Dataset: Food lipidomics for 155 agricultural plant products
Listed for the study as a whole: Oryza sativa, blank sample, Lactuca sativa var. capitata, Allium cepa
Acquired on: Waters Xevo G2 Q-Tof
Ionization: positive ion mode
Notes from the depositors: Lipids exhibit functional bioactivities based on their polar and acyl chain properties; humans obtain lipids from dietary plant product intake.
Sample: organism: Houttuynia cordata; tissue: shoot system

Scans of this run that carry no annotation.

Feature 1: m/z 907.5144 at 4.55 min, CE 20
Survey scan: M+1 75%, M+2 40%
| m/z (Th) | Intensity |
| :-: | :-: |
| 569.1995 | 100 |
| 629.2220 | 75 |
| 630.2183 | 46 |
| 570.2048 | 43 |
| 597.1981 | 31 |
| 571.2036 | 21 |
| 907.5066 | 20 |
| 598.2034 | 19 |
| 631.2158 | 18 |
| 629.1915 | 17 |
| 628.2181 | 16 |
| 599.1994 | 6 |
| 541.2238 | 6 |
| 603.2231 | 6 |
| 847.4955 | 4 |
| 542.2137 | 4 |
| 541.1981 | 4 |
| 601.2308 | 4 |
| 848.5047 | 3 |
| 600.2094 | 3 |
| 596.1914 | 3 |
| 572.1977 | 3 |
| 553.2065 | 2 |
| 602.2323 | 2 |
| 849.5068 | 2 |
| 496.1740 | 2 |
| 881.5325 | 1 |
| 628.1556 | 1 |
| 335.2580 | 1 |
| 632.4527 | 1 |
| 875.4813 | 1 |
| 404.2758 | 1 |
| 596.2261 | 1 |
| 668.6523 | 1 |

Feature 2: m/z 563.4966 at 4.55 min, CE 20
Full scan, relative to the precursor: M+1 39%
| m/z (Th) | Intensity |
| :-: | :-: |
| 365.3426 | 100 |
| 337.3066 | 49 |
| 199.1696 | 27 |
| 366.3421 | 25 |
| 155.1454 | 19 |
| 227.1937 | 15 |
| 391.3554 | 12 |
| 109.1009 | 11 |
| 363.3269 | 10 |
| 338.3093 | 9 |
| 211.1679 | 9 |
| 183.1678 | 7 |
| 183.1765 | 6 |
| 237.1942 | 6 |
| 392.3669 | 6 |
| 107.0894 | 6 |
| 391.3775 | 5 |
| 251.2188 | 5 |
| 137.1302 | 5 |
| 479.1747 | 5 |
| 252.2068 | 3 |
| 237.1807 | 3 |
| 488.3763 | 3 |
| 319.2995 | 3 |
| 347.3315 | 3 |
| 223.1405 | 3 |
| 367.3508 | 3 |
| 133.1021 | 2 |
| 150.0602 | 2 |
| 351.3259 | 2 |
| 177.1559 | 2 |
| 149.1340 | 2 |
| 237.2198 | 2 |
| 113.0991 | 2 |
| 123.1095 | 2 |
| 113.0615 | 2 |

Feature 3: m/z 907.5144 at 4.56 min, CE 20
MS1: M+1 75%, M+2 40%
| m/z (Th) | Intensity |
| :-: | :-: |
| 569.2042 | 100 |
| 629.2087 | 95 |
| 629.2394 | 40 |
| 570.2070 | 37 |
| 630.2296 | 34 |
| 597.1980 | 28 |
| 570.1855 | 22 |
| 628.2047 | 17 |
| 571.1999 | 17 |
| 597.2164 | 14 |
| 598.2042 | 10 |
| 601.2376 | 10 |
| 631.2081 | 9 |
| 542.2131 | 8 |
| 847.4897 | 8 |
| 599.1909 | 7 |
| 631.2396 | 6 |
| 849.4940 | 5 |
| 598.1744 | 5 |
| 661.4179 | 4 |
| 628.2410 | 4 |
| 553.2064 | 4 |
| 541.2000 | 4 |
| 603.2373 | 3 |
| 849.5295 | 3 |
| 879.5660 | 3 |
| 543.2170 | 2 |
| 314.1973 | 2 |
| 599.2219 | 2 |
| 497.1345 | 1 |
| 497.1801 | 1 |
| 565.3823 | 1 |
| 616.0070 | 1 |
| 559.2004 | 1 |
| 880.4926 | 1 |
| 596.1703 | 1 |

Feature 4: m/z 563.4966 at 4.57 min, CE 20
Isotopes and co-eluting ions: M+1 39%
| m/z (Th) | Intensity |
| :-: | :-: |
| 365.3395 | 100 |
| 337.3101 | 43 |
| 366.3422 | 29 |
| 155.1438 | 25 |
| 199.1692 | 24 |
| 391.3547 | 16 |
| 227.2034 | 10 |
| 363.3258 | 9 |
| 183.1747 | 8 |
| 338.3120 | 7 |
| 109.1041 | 6 |
| 339.3096 | 6 |
| 211.1692 | 5 |
| 237.1775 | 5 |
| 239.2069 | 4 |
| 265.2061 | 4 |
| 137.1350 | 4 |
| 135.1149 | 3 |
| 363.3030 | 3 |
| 123.1190 | 3 |
| 249.2270 | 2 |
| 156.1479 | 2 |
| 367.3470 | 2 |
| 235.2125 | 2 |
| 237.1945 | 2 |
| 207.1739 | 2 |
| 392.3471 | 2 |
| 392.3709 | 2 |
| 223.2059 | 2 |
| 212.1716 | 2 |
| 133.0955 | 2 |
| 319.2929 | 2 |
| 337.2660 | 1 |
| 208.1879 | 1 |
| 364.3223 | 1 |
| 347.3139 | 1 |

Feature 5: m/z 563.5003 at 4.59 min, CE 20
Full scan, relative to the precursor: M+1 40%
| m/z (Th) | Intensity |
| :-: | :-: |
| 365.3412 | 100 |
| 337.3097 | 41 |
| 366.3430 | 30 |
| 155.1435 | 21 |
| 199.1694 | 20 |
| 391.3575 | 16 |
| 338.3114 | 12 |
| 227.1990 | 11 |
| 363.3245 | 9 |
| 183.1765 | 7 |
| 237.1884 | 7 |
| 109.1034 | 6 |
| 265.2145 | 6 |
| 211.1717 | 6 |
| 392.3594 | 6 |
| 200.1715 | 4 |
| 207.1732 | 4 |
| 163.1509 | 4 |
| 137.1330 | 3 |
| 364.3272 | 3 |
| 389.3473 | 3 |
| 367.3500 | 3 |
| 109.0965 | 3 |
| 107.0839 | 3 |
| 347.3295 | 3 |
| 368.3333 | 2 |
| 123.1190 | 2 |
| 239.2015 | 2 |
| 135.1115 | 2 |
| 121.1045 | 2 |
| 111.0807 | 2 |
| 351.3286 | 2 |
| 135.1193 | 1 |
| 319.2990 | 1 |
| 133.0976 | 1 |
| 235.2072 | 1 |

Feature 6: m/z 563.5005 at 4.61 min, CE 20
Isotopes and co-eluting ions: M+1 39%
| m/z (Th) | Intensity |
| :-: | :-: |
| 365.3399 | 100 |
| 337.3090 | 45 |
| 366.3434 | 30 |
| 155.1425 | 24 |
| 391.3577 | 19 |
| 199.1691 | 18 |
| 338.3150 | 9 |
| 227.2010 | 9 |
| 109.1021 | 7 |
| 363.3207 | 7 |
| 237.1858 | 7 |
| 211.1691 | 6 |
| 392.3540 | 6 |
| 183.1715 | 5 |
| 563.5040 | 5 |
| 137.1351 | 5 |
| 135.1188 | 4 |
| 107.0849 | 4 |
| 367.3456 | 3 |
| 347.3312 | 3 |
| 239.1998 | 3 |
| 265.2138 | 2 |
| 207.1787 | 2 |
| 351.3353 | 2 |
| 319.3001 | 2 |
| 149.1333 | 2 |
| 156.1486 | 2 |
| 339.3122 | 2 |
| 123.1203 | 2 |
| 364.3250 | 2 |
| 223.1999 | 2 |
| 212.1753 | 2 |
| 200.1768 | 2 |
| 193.1596 | 2 |
| 365.2952 | 2 |
| 225.1865 | 1 |

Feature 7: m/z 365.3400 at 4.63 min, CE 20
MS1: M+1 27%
| m/z (Th) | Intensity |
| :-: | :-: |
| 111.0813 | 100 |
| 109.1051 | 96 |
| 365.3361 | 92 |
| 155.1456 | 50 |
| 107.0903 | 42 |
| 191.1785 | 38 |
| 235.2091 | 38 |
| 109.0651 | 36 |
| 122.1134 | 35 |
| 109.0334 | 33 |
| 105.0692 | 32 |
| 107.0807 | 32 |
| 211.1726 | 25 |
| 123.0855 | 24 |
| 109.1122 | 21 |
| 110.1069 | 21 |
| 189.1606 | 21 |
| 149.1291 | 20 |
| 163.1564 | 20 |
| 137.1426 | 18 |
| 121.0994 | 17 |
| 106.0788 | 17 |
| 362.3148 | 16 |
| 127.1129 | 16 |
| 123.1142 | 14 |
| 251.2052 | 14 |
| 123.0783 | 14 |
| 141.1250 | 14 |
| 178.1721 | 14 |
| 194.1949 | 14 |
| 205.2025 | 13 |
| 135.1229 | 13 |
| 220.1805 | 13 |
| 211.1158 | 12 |
| 137.1305 | 12 |
| 113.0581 | 11 |

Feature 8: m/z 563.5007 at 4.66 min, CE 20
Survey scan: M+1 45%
| m/z (Th) | Intensity |
| :-: | :-: |
| 365.3377 | 100 |
| 366.3417 | 37 |
| 337.3115 | 35 |
| 391.3539 | 18 |
| 199.1711 | 17 |
| 155.1442 | 16 |
| 227.1978 | 7 |
| 338.3110 | 6 |
| 563.5053 | 6 |
| 183.1639 | 5 |
| 545.4947 | 5 |
| 109.1007 | 5 |
| 123.0431 | 4 |
| 137.1364 | 4 |
| 363.3249 | 4 |
| 392.3533 | 4 |
| 181.1538 | 3 |
| 237.1974 | 3 |
| 183.1770 | 3 |
| 133.1036 | 3 |
| 265.2218 | 3 |
| 363.3044 | 3 |
| 237.1855 | 3 |
| 156.1511 | 3 |
| 335.2531 | 3 |
| 109.0917 | 2 |
| 321.2422 | 2 |
| 337.2743 | 2 |
| 209.1911 | 2 |
| 221.1877 | 2 |
| 109.1077 | 2 |
| 156.1434 | 2 |
| 211.1668 | 2 |
| 367.3427 | 2 |
| 135.1196 | 2 |
| 364.3218 | 2 |

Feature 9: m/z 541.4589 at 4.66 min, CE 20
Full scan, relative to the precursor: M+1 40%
| m/z (Th) | Intensity |
| :-: | :-: |
| 541.4594 | 100 |
| 523.4520 | 33 |
| 135.0454 | 14 |
| 429.3354 | 13 |
| 387.3258 | 10 |
| 524.4559 | 10 |
| 261.1857 | 9 |
| 411.3234 | 8 |
| 513.4571 | 7 |
| 369.3049 | 6 |
| 385.3040 | 5 |
| 187.1133 | 4 |
| 388.3319 | 3 |
| 121.0675 | 3 |
| 397.3041 | 3 |
| 513.4793 | 3 |
| 387.2889 | 3 |
| 171.0768 | 3 |
| 159.0821 | 2 |
| 175.1059 | 2 |
| 275.2010 | 2 |
| 287.1958 | 2 |
| 163.0777 | 2 |
| 514.4687 | 2 |
| 135.0816 | 2 |
| 105.0654 | 2 |
| 147.0799 | 2 |
| 137.0529 | 2 |
| 285.1812 | 2 |
| 155.1417 | 2 |
| 257.1895 | 2 |
| 430.3326 | 1 |
| 155.1487 | 1 |
| 523.3729 | 1 |
| 525.4591 | 1 |
| 345.3208 | 1 |

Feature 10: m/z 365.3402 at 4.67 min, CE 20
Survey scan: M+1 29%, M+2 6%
| m/z (Th) | Intensity |
| :-: | :-: |
| 109.0995 | 100 |
| 164.0624 | 40 |
| 365.3354 | 37 |
| 107.0848 | 29 |
| 167.1466 | 27 |
| 175.1465 | 27 |
| 193.1507 | 25 |
| 156.1467 | 24 |
| 277.2488 | 24 |

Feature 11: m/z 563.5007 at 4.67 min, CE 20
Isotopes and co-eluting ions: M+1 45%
| m/z (Th) | Intensity |
| :-: | :-: |
| 365.3412 | 100 |
| 337.3120 | 28 |
| 199.1694 | 27 |
| 366.3424 | 23 |
| 391.3696 | 19 |
| 211.1745 | 19 |
| 121.0687 | 18 |
| 361.3940 | 15 |
| 363.3251 | 11 |
| 155.1413 | 11 |
| 200.1718 | 11 |
| 391.3513 | 10 |
| 338.3125 | 9 |
| 123.0748 | 9 |
| 183.1744 | 8 |
| 545.4980 | 8 |
| 109.1043 | 8 |
| 227.2026 | 8 |
| 337.2905 | 7 |
| 279.1878 | 7 |
| 237.1831 | 7 |
| 264.1675 | 6 |
| 392.3468 | 6 |
| 109.0635 | 6 |
| 105.0692 | 6 |
| 265.1769 | 5 |
| 321.2291 | 5 |
| 156.1470 | 5 |
| 119.0861 | 4 |
| 251.1596 | 4 |
| 151.1432 | 4 |
| 392.3644 | 4 |
| 147.1239 | 4 |
| 389.3384 | 3 |
| 139.0409 | 3 |
| 392.3175 | 3 |

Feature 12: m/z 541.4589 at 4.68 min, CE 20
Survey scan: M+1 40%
| m/z (Th) | Intensity |
| :-: | :-: |
| 541.4611 | 100 |
| 523.4565 | 22 |
| 135.0451 | 17 |
| 524.4527 | 13 |
| 523.4294 | 12 |
| 387.3212 | 9 |
| 155.1460 | 7 |
| 385.3065 | 6 |
| 261.1884 | 6 |
| 345.2755 | 5 |
| 429.3396 | 5 |
| 513.4865 | 4 |
| 397.3162 | 4 |
| 388.3349 | 4 |
| 387.3362 | 4 |
| 261.1768 | 4 |
| 369.3161 | 3 |
| 219.1634 | 3 |
| 345.2990 | 3 |
| 514.4621 | 3 |
| 121.0644 | 3 |
| 429.3235 | 3 |
| 495.4477 | 3 |
| 159.0811 | 2 |
| 228.8495 | 2 |
| 163.0713 | 2 |
| 370.3178 | 2 |
| 513.4606 | 2 |
| 105.0671 | 2 |
| 345.3185 | 2 |
| 411.3268 | 2 |
| 107.0519 | 2 |
| 243.1733 | 2 |
| 369.3024 | 1 |
| 386.3015 | 1 |
| 133.0698 | 1 |

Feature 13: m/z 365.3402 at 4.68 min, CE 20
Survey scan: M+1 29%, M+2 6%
| m/z (Th) | Intensity |
| :-: | :-: |
| 352.0968 | 100 |
| 195.1641 | 92 |
| 155.1478 | 81 |
| 267.2200 | 65 |
| 237.1752 | 62 |
| 105.0735 | 54 |
| 127.0834 | 49 |

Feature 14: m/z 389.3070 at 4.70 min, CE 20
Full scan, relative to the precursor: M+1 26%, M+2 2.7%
| m/z (Th) | Intensity |
| :-: | :-: |
| 263.1606 | 100 |
| 264.1674 | 82 |
| 263.1731 | 66 |
| 263.1390 | 60 |
| 389.3119 | 53 |
| 149.0202 | 24 |
| 235.1572 | 18 |
| 138.0215 | 17 |
| 137.0219 | 14 |
| 119.0773 | 12 |
| 236.1600 | 10 |
| 109.0277 | 10 |
| 237.1781 | 8 |
| 279.1912 | 7 |
| 159.1173 | 7 |
| 149.0072 | 7 |
| 153.0547 | 6 |
| 235.1719 | 6 |
| 138.0361 | 6 |
| 123.0814 | 5 |
| 155.1415 | 5 |
| 123.0424 | 5 |
| 383.0466 | 5 |
| 123.0512 | 5 |
| 275.2000 | 5 |
| 137.0683 | 4 |
| 223.2060 | 4 |
| 265.1718 | 4 |
| 273.1907 | 4 |
| 109.1008 | 4 |
| 121.0620 | 4 |
| 261.1806 | 4 |
| 121.0948 | 4 |
| 107.0862 | 4 |
| 264.7985 | 4 |
| 278.2067 | 3 |

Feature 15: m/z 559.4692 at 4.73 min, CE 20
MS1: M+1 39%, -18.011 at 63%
| m/z (Th) | Intensity |
| :-: | :-: |
| 541.4594 | 100 |
| 389.3021 | 92 |
| 542.4637 | 41 |
| 361.3089 | 28 |
| 390.3107 | 23 |
| 263.1770 | 19 |
| 387.3239 | 17 |
| 263.1599 | 17 |
| 523.4441 | 13 |
| 543.4630 | 8 |
| 264.1679 | 6 |
| 261.1895 | 5 |
| 523.4622 | 5 |
| 543.4881 | 5 |
| 524.4352 | 5 |
| 513.4543 | 5 |
| 388.3251 | 5 |
| 251.1969 | 5 |
| 385.3137 | 5 |
| 163.0748 | 5 |
| 264.8216 | 5 |
| 135.0451 | 5 |
| 235.1714 | 4 |
| 155.1404 | 4 |
| 362.3228 | 4 |
| 155.1490 | 3 |
| 430.3304 | 3 |
| 191.1432 | 3 |
| 523.3995 | 3 |
| 137.0563 | 3 |
| 389.2422 | 3 |
| 429.3339 | 2 |
| 252.2080 | 2 |
| 121.0693 | 2 |
| 362.3078 | 2 |
| 159.0823 | 2 |

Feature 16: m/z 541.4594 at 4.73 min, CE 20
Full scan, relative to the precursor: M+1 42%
| m/z (Th) | Intensity |
| :-: | :-: |
| 541.4542 | 100 |
| 523.4464 | 36 |
| 429.3381 | 20 |
| 135.0468 | 14 |
| 387.3204 | 10 |
| 524.4465 | 10 |
| 339.9554 | 8 |
| 387.3409 | 7 |
| 513.4763 | 6 |
| 261.1837 | 6 |
| 155.1434 | 6 |
| 259.1660 | 4 |
| 369.3121 | 4 |
| 109.1033 | 4 |
| 126.0709 | 3 |
| 391.3595 | 3 |
| 155.0831 | 3 |
| 159.0762 | 3 |
| 135.0561 | 3 |
| 386.3188 | 3 |
| 199.1151 | 3 |
| 411.3330 | 3 |
| 295.1997 | 2 |
| 149.0638 | 2 |
| 275.1882 | 2 |
| 287.1806 | 2 |
| 359.3345 | 2 |
| 523.4162 | 2 |
| 149.0942 | 2 |
| 385.2942 | 2 |
| 524.4775 | 2 |
| 145.0633 | 2 |
| 347.2018 | 2 |
| 358.2624 | 2 |
| 391.3394 | 2 |
| 513.4545 | 2 |

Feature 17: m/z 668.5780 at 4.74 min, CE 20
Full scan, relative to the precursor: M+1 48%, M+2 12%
| m/z (Th) | Intensity |
| :-: | :-: |
| 389.3377 | 100 |
| 417.3710 | 64 |
| 390.3461 | 23 |
| 418.3784 | 16 |
| 419.3378 | 9 |
| 227.2002 | 7 |
| 391.3532 | 7 |
| 253.2256 | 6 |
| 418.3597 | 6 |
| 225.1857 | 6 |
| 403.3535 | 5 |
| 361.3160 | 4 |
| 361.2960 | 3 |
| 253.2088 | 3 |
| 199.1676 | 3 |
| 419.3789 | 2 |
| 407.3537 | 2 |
| 375.3209 | 2 |
| 235.2100 | 2 |
| 155.1421 | 2 |
| 391.3324 | 2 |
| 362.3333 | 2 |
| 109.0997 | 1 |
| 404.3535 | 1 |
| 183.1726 | 1 |
| 392.3650 | 1 |
| 263.1754 | 1 |

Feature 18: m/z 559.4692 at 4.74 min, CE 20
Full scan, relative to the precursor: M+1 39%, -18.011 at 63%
| m/z (Th) | Intensity |
| :-: | :-: |
| 541.4522 | 100 |
| 389.2972 | 88 |
| 361.3035 | 83 |
| 389.3104 | 41 |
| 523.4515 | 41 |
| 387.3311 | 25 |
| 542.4772 | 24 |
| 363.3147 | 22 |
| 263.1633 | 16 |
| 542.4622 | 13 |
| 362.3104 | 12 |
| 388.3004 | 12 |
| 390.3178 | 10 |
| 543.4814 | 10 |
| 390.3005 | 9 |
| 279.1911 | 8 |
| 388.3320 | 8 |
| 135.0494 | 7 |
| 369.3120 | 7 |
| 121.0098 | 6 |
| 155.1497 | 6 |
| 385.3189 | 6 |
| 543.4597 | 6 |
| 251.1945 | 6 |
| 199.1660 | 6 |
| 264.1737 | 5 |
| 237.1820 | 5 |
| 524.4537 | 4 |
| 107.0894 | 4 |
| 273.2005 | 4 |
| 161.0927 | 4 |
| 365.3274 | 4 |
| 389.2589 | 4 |
| 223.1315 | 4 |
| 396.3152 | 4 |
| 389.3415 | 4 |

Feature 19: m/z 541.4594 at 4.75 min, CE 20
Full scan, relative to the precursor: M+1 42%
| m/z (Th) | Intensity |
| :-: | :-: |
| 523.4576 | 100 |
| 524.4268 | 24 |
| 429.3351 | 18 |
| 121.0683 | 16 |
| 261.1827 | 15 |
| 135.0422 | 10 |
| 525.4539 | 7 |
| 137.0566 | 6 |
| 287.2075 | 6 |
| 415.3427 | 6 |
| 273.1427 | 6 |
| 352.7455 | 6 |
| 135.0706 | 6 |
| 137.0470 | 6 |
| 345.3120 | 6 |
| 146.0732 | 5 |
| 288.2121 | 5 |
| 387.3331 | 5 |
| 398.3213 | 5 |
| 183.1098 | 5 |
| 248.2035 | 5 |
| 495.4528 | 5 |
| 157.0602 | 5 |
| 383.3234 | 5 |
| 173.0917 | 4 |
| 117.0714 | 4 |
| 109.1041 | 4 |
| 391.3436 | 4 |
| 399.3268 | 4 |
| 133.0630 | 4 |
| 161.1072 | 4 |
| 513.4661 | 4 |
| 125.1383 | 4 |
| 284.2919 | 4 |
| 363.3304 | 4 |
| 524.4615 | 3 |

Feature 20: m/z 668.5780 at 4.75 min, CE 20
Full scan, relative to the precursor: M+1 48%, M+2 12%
| m/z (Th) | Intensity |
| :-: | :-: |
| 389.3412 | 100 |
| 417.3723 | 79 |
| 390.3456 | 47 |
| 418.3839 | 22 |
| 253.2151 | 11 |
| 227.1974 | 9 |
| 418.3628 | 8 |
| 281.2538 | 6 |
| 419.3843 | 5 |
| 361.3028 | 4 |
| 235.1963 | 4 |
| 183.1757 | 4 |
| 225.1839 | 4 |
| 391.3488 | 4 |
| 228.2102 | 4 |
| 403.3615 | 4 |
| 237.2182 | 3 |
| 407.3530 | 2 |
| 226.2074 | 2 |
| 419.3632 | 2 |
| 399.9126 | 2 |
| 182.1694 | 2 |
| 415.3545 | 2 |
| 390.2570 | 2 |
| 361.3227 | 1 |
| 375.3267 | 1 |
| 392.3440 | 1 |
| 435.3711 | 1 |
| 375.3053 | 1 |
| 404.3729 | 1 |
| 417.1500 | 1 |
| 235.1690 | 1 |
| 391.3276 | 1 |
| 155.1445 | 1 |
| 121.0969 | 1 |
| 392.3627 | 1 |

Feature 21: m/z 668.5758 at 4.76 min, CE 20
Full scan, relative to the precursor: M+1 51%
| m/z (Th) | Intensity |
| :-: | :-: |
| 389.3406 | 100 |
| 417.3712 | 62 |
| 390.3438 | 32 |
| 418.3702 | 25 |
| 419.3766 | 9 |
| 253.2159 | 8 |
| 227.2032 | 7 |
| 361.3031 | 7 |
| 418.3362 | 6 |
| 199.1729 | 5 |
| 417.1520 | 5 |
| 409.2582 | 4 |
| 362.3113 | 4 |
| 421.3597 | 4 |
| 225.1735 | 3 |
| 417.3305 | 3 |
| 389.2867 | 3 |
| 183.1775 | 3 |
| 183.1640 | 2 |
| 391.3516 | 2 |
| 342.3050 | 2 |
| 361.3211 | 2 |
| 417.3178 | 2 |
| 228.2139 | 2 |
| 407.3527 | 2 |
| 253.2374 | 2 |
| 155.1405 | 2 |
| 109.1041 | 1 |
| 207.1747 | 1 |
| 221.2258 | 1 |
| 227.1631 | 1 |

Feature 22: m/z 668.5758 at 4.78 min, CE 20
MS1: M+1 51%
| m/z (Th) | Intensity |
| :-: | :-: |
| 389.3417 | 100 |
| 417.3712 | 66 |
| 390.3433 | 22 |
| 239.1960 | 15 |
| 227.2013 | 13 |
| 418.3640 | 11 |
| 225.1825 | 8 |
| 361.3087 | 8 |
| 418.3838 | 7 |
| 183.1740 | 7 |
| 199.1668 | 5 |
| 435.3926 | 5 |
| 253.2144 | 4 |
| 391.3490 | 4 |
| 369.3418 | 3 |
| 419.3726 | 3 |
| 155.1446 | 2 |
| 226.1955 | 2 |
| 183.1596 | 2 |
| 199.1756 | 2 |
| 235.2010 | 2 |
| 109.1048 | 2 |
| 263.2415 | 2 |
| 253.2255 | 2 |
| 380.3576 | 1 |
| 235.2140 | 1 |
| 470.3758 | 1 |
| 135.1118 | 1 |
| 228.2019 | 1 |
| 363.3617 | 1 |
| 403.3585 | 1 |
| 357.3048 | 1 |

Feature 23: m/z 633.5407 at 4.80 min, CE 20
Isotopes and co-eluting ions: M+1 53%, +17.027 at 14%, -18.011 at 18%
| m/z (Th) | Intensity |
| :-: | :-: |
| 389.3415 | 100 |
| 417.3719 | 54 |
| 417.3337 | 32 |
| 445.3667 | 24 |
| 390.3464 | 20 |
| 263.1995 | 19 |
| 337.2764 | 15 |
| 418.3679 | 12 |
| 446.3599 | 8 |
| 361.3139 | 7 |
| 235.1715 | 7 |
| 446.3827 | 6 |
| 390.3282 | 5 |
| 391.3428 | 4 |
| 418.3816 | 4 |
| 599.5054 | 4 |
| 403.3577 | 4 |
| 419.3651 | 3 |
| 617.5201 | 3 |
| 265.2169 | 3 |
| 418.3254 | 3 |
| 600.5016 | 3 |
| 291.1970 | 3 |
| 615.5157 | 2 |
| 161.1366 | 2 |
| 264.2089 | 2 |
| 362.3029 | 2 |
| 155.1323 | 2 |
| 431.3428 | 2 |
| 263.1655 | 2 |
| 109.0322 | 2 |
| 199.1715 | 2 |
| 338.2891 | 2 |
| 403.3392 | 2 |
| 225.1922 | 2 |
| 163.1588 | 2 |

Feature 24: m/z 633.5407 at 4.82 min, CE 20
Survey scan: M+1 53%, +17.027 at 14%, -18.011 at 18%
| m/z (Th) | Intensity |
| :-: | :-: |
| 389.3407 | 100 |
| 417.3721 | 64 |
| 417.3374 | 47 |
| 337.2711 | 29 |
| 390.3434 | 27 |
| 445.3697 | 22 |
| 361.3094 | 17 |
| 418.3438 | 16 |
| 235.1693 | 15 |
| 418.3767 | 13 |
| 263.2083 | 10 |
| 446.3620 | 9 |
| 390.3280 | 8 |
| 338.2738 | 6 |
| 263.1916 | 6 |
| 599.5009 | 6 |
| 391.3480 | 5 |
| 291.2321 | 4 |
| 617.5141 | 4 |
| 263.2426 | 4 |
| 295.2197 | 3 |
| 362.3124 | 3 |
| 263.1720 | 3 |
| 233.1828 | 3 |
| 291.2014 | 3 |
| 207.1794 | 3 |
| 109.0999 | 3 |
| 123.1108 | 2 |
| 109.0335 | 2 |
| 264.2055 | 2 |
| 264.2204 | 2 |
| 403.3503 | 2 |
| 600.5095 | 2 |
| 133.1031 | 2 |
| 245.2188 | 2 |
| 235.2114 | 1 |

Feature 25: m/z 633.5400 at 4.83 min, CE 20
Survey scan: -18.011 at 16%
| m/z (Th) | Intensity |
| :-: | :-: |
| 389.3412 | 100 |
| 417.3695 | 52 |
| 337.2733 | 36 |
| 417.3316 | 28 |
| 390.3445 | 27 |
| 445.3610 | 25 |
| 361.3111 | 14 |
| 418.3373 | 14 |
| 263.1945 | 12 |
| 338.2766 | 11 |
| 339.2908 | 9 |
| 263.2062 | 9 |
| 235.1753 | 8 |
| 418.3597 | 8 |
| 599.4995 | 8 |
| 109.1015 | 7 |
| 445.3848 | 6 |
| 391.3516 | 6 |
| 263.2286 | 5 |
| 617.5046 | 5 |
| 446.3679 | 5 |
| 264.2051 | 5 |
| 418.3852 | 5 |
| 261.2164 | 4 |
| 335.2515 | 4 |
| 235.1661 | 4 |
| 123.1180 | 3 |
| 262.2172 | 3 |
| 419.3242 | 3 |
| 119.0875 | 3 |
| 403.3606 | 3 |
| 335.2705 | 3 |
| 417.3019 | 3 |
| 615.5318 | 3 |
| 361.2857 | 2 |
| 265.2083 | 2 |

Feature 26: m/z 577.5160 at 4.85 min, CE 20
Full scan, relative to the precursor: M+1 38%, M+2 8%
| m/z (Th) | Intensity |
| :-: | :-: |
| 379.3583 | 100 |
| 351.3265 | 96 |
| 365.3428 | 95 |
| 155.1427 | 37 |
| 199.1621 | 37 |
| 405.3667 | 28 |
| 379.3765 | 20 |
| 391.3531 | 15 |
| 380.3524 | 15 |
| 337.3036 | 15 |
| 379.3352 | 15 |
| 213.1856 | 14 |
| 183.1733 | 14 |
| 352.3258 | 12 |
| 366.3391 | 11 |
| 333.3239 | 9 |
| 365.4492 | 9 |
| 251.2049 | 8 |
| 377.3380 | 8 |
| 406.3918 | 8 |
| 175.1525 | 8 |
| 405.3891 | 8 |
| 391.3668 | 8 |
| 229.1901 | 7 |
| 315.3023 | 7 |
| 361.3547 | 7 |
| 231.2139 | 6 |
| 393.3778 | 6 |
| 109.1029 | 6 |
| 239.2047 | 6 |
| 207.2155 | 5 |
| 165.1014 | 5 |
| 362.3561 | 5 |
| 366.3611 | 5 |
| 137.1339 | 5 |
| 227.1964 | 5 |

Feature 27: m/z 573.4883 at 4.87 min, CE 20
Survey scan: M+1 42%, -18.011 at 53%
| m/z (Th) | Intensity |
| :-: | :-: |
| 555.4857 | 100 |
| 403.3165 | 84 |
| 556.4843 | 69 |
| 555.4676 | 53 |
| 537.4742 | 52 |
| 263.1618 | 47 |
| 389.3046 | 41 |
| 404.3347 | 24 |
| 235.1647 | 20 |
| 361.3114 | 17 |
| 375.3343 | 16 |
| 376.3274 | 16 |
| 119.0833 | 15 |
| 375.3157 | 14 |
| 406.3412 | 13 |
| 109.0926 | 13 |
| 538.4749 | 12 |
| 537.4424 | 12 |
| 401.3338 | 11 |
| 121.0653 | 10 |
| 161.0772 | 9 |
| 135.0441 | 9 |
| 402.3326 | 8 |
| 399.3277 | 8 |
| 390.3046 | 8 |
| 557.4504 | 8 |
| 277.1712 | 8 |
| 173.0967 | 8 |
| 405.3277 | 7 |
| 277.1815 | 6 |
| 318.6835 | 6 |
| 550.5098 | 6 |
| 187.1116 | 6 |
| 251.2118 | 6 |
| 362.3252 | 6 |
| 264.1637 | 6 |

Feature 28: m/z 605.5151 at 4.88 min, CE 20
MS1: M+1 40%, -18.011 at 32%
| m/z (Th) | Intensity |
| :-: | :-: |
| 389.3487 | 100 |
| 389.3299 | 90 |
| 361.3110 | 76 |
| 417.3437 | 63 |
| 390.3412 | 50 |
| 417.3186 | 36 |
| 389.2984 | 24 |
| 235.1631 | 24 |
| 391.3178 | 20 |
| 362.3228 | 16 |
| 235.1768 | 12 |
| 335.2530 | 12 |
| 375.3239 | 12 |
| 263.1995 | 12 |
| 313.2798 | 10 |
| 121.0995 | 8 |
| 362.3032 | 7 |
| 171.1727 | 7 |
| 163.1410 | 6 |
| 418.3470 | 6 |
| 418.3291 | 6 |
| 555.4899 | 5 |
| 313.2670 | 5 |
| 399.3167 | 5 |
| 121.0673 | 5 |
| 263.1712 | 4 |
| 109.1025 | 4 |
| 291.2021 | 4 |
| 227.2012 | 4 |
| 149.1384 | 3 |
| 261.2234 | 3 |
| 391.3701 | 3 |
| 361.3488 | 3 |
| 587.5187 | 3 |
| 391.3516 | 3 |
| 249.1848 | 3 |

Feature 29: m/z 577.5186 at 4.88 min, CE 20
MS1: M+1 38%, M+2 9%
| m/z (Th) | Intensity |
| :-: | :-: |
| 361.3058 | 100 |
| 379.3586 | 47 |
| 365.3428 | 38 |
| 235.2528 | 33 |
| 235.2101 | 19 |
| 333.3207 | 19 |
| 351.3514 | 19 |
| 239.2054 | 18 |
| 352.3176 | 18 |
| 380.3498 | 18 |
| 165.0952 | 16 |
| 227.1996 | 16 |
| 363.3282 | 16 |
| 389.2924 | 16 |
| 405.3621 | 15 |
| 170.1568 | 14 |
| 274.1924 | 14 |
| 211.1619 | 13 |
| 394.3830 | 12 |
| 380.3688 | 12 |
| 559.5415 | 11 |
| 311.1580 | 11 |
| 377.3501 | 11 |
| 337.3455 | 11 |
| 351.3303 | 10 |
| 133.1022 | 10 |
| 169.1459 | 9 |
| 375.3193 | 9 |
| 392.3616 | 9 |
| 530.4786 | 9 |
| 265.2578 | 8 |
| 559.4832 | 8 |
| 141.0542 | 8 |
| 251.1956 | 8 |
| 422.4471 | 8 |
| 127.1328 | 8 |

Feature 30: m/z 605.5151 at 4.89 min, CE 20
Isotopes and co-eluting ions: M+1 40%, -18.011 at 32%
| m/z (Th) | Intensity |
| :-: | :-: |
| 389.3417 | 100 |
| 361.3083 | 50 |
| 417.3305 | 32 |
| 389.3013 | 28 |
| 417.3479 | 19 |
| 390.3399 | 14 |
| 109.0314 | 12 |
| 235.1677 | 12 |
| 362.3032 | 9 |
| 362.3171 | 8 |
| 418.3369 | 8 |
| 236.1725 | 7 |
| 390.3656 | 6 |
| 263.2029 | 6 |
| 390.2324 | 6 |
| 419.3527 | 6 |
| 263.1664 | 6 |
| 418.3542 | 5 |
| 555.4595 | 5 |
| 390.3127 | 5 |
| 263.1888 | 4 |
| 371.3305 | 4 |
| 447.3817 | 3 |
| 366.8192 | 3 |
| 207.1728 | 3 |
| 365.3444 | 3 |
| 277.2191 | 3 |
| 235.1805 | 3 |
| 352.8881 | 2 |
| 573.5001 | 2 |
| 235.2062 | 2 |
| 119.0831 | 2 |
| 419.3675 | 2 |
| 363.3049 | 2 |
| 587.4932 | 2 |
| 121.0838 | 2 |
